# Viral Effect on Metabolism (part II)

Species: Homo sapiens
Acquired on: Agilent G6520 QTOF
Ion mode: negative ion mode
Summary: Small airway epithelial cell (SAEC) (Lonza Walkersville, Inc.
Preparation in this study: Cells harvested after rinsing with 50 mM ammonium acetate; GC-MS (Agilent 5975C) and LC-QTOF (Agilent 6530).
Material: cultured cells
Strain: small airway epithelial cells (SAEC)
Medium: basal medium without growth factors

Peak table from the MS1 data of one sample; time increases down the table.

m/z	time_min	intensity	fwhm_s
286.047	33.95	1.1e3	12
234.047	33.96	1.3e3	9
269.043	34.01	1.5e3	56
265.148	34.03	1.5e3	33
261.058	34.05	1.5e3	20
255.026	34.06	1.7e3	16
352.856	34.08	9.8e2	31
210.926	34.10	1.3e3	55
237.090	34.10	1.2e3	46
258.923	34.11	1.1e3	19
365.107	34.13	1.0e3	7
269.247	34.15	1.1e3	73
194.939	34.16	1.2e3	25
269.046	34.16	1.1e3	7
271.019	34.18	1.2e3	8
194.057	34.18	1.1e3	92
220.066	34.21	1.3e3	64
307.014	34.21	1.1e3	14
156.949	34.23	1.1e3	26
116.998	34.25	9.8e2	54
205.054	34.26	1.9e3	342
325.187	34.26	1.2e3	7
176.983	34.26	1.1e3	37
194.984	34.26	1.0e3	21
196.992	34.26	1.0e3	14
263.041	34.30	1.9e3	29
263.098	34.30	1.0e3	30
194.935	34.33	1.3e3	25
258.920	34.33	1.1e3	22
271.016	34.35	1.1e3	11
365.263	34.36	1.2e3	24
263.043	34.38	2.2e3	7
248.050	34.38	1.7e3	18
325.181	34.38	1.3e3	9
307.012	34.45	1.2e3	27
174.956	34.46	1.4e3	40
365.109	34.50	1.1e3	33
280.984	34.51	2.5e3	35
205.055	34.51	1.5e3	35
265.147	34.55	1.4e3	25
344.987	34.58	1.1e3	24
325.181	34.61	1.4e3	6
194.985	34.61	1.2e3	19
194.939	34.63	1.2e3	6
271.018	34.66	1.1e3	7
248.053	34.71	1.3e3	8
125.006	34.75	9.7e2	20
275.108	34.78	1.6e3	10
365.260	34.78	1.3e3	11
165.023	34.83	1.3e3	13
248.054	34.88	1.3e3	6
